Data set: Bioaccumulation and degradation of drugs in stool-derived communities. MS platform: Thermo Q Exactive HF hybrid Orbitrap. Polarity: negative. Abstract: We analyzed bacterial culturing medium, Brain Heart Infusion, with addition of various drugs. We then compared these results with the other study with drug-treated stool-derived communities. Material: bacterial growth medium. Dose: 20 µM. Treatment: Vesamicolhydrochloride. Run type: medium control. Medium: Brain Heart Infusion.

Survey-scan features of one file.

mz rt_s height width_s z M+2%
319.094 133 2.8e5 4 - -
269.037 133 2.8e5 3 - -
174.946 133 2.8e5 3 - -
285.076 133 2.8e5 3 - -
219.008 133 2.8e5 2 - -
264.099 133 2.2e5 3 - -
154.868 133 2.0e5 5 - -
468.246 133 1.9e5 3 - -
74.535 133 1.7e5 3 - -
252.942 133 1.6e5 2 - -
156.865 133 1.5e5 3 - -
144.969 133 1.3e5 2 - -
82.971 134 1.1e6 2 - -
290.139 134 8.0e5 3 - -
326.115 134 4.8e5 3 - -
372.144 134 4.7e5 2 - -
261.055 134 3.8e5 3 - -
455.191 134 2.6e5 2 - -
328.113 134 2.4e5 2 - -
274.141 134 2.4e5 3 - -
270.146 134 2.3e5 4 - -
146.045 134 2.1e5 5 - -
374.140 134 1.9e5 2 - -
254.151 134 1.7e5 3 - -
400.164 134 1.4e5 3 - -
332.126 134 6.7e5 3 - -
70.945 134 4.5e5 4 - -
327.135 134 4.5e5 3 - -
142.972 134 3.5e5 3 - -
377.150 134 1.5e5 2 - -
329.127 135 1.1e6 3 - -
136.891 135 6.9e5 4 - -
368.102 135 6.9e5 3 - -
140.975 135 3.8e5 3 - -
331.125 135 3.8e5 2 - -
100.933 135 2.2e5 5 - -
197.973 135 1.5e5 2 - -
132.899 135 1.3e5 3 - -
96.969 135 1.3e6 2 - -
158.045 135 5.2e5 4 - -
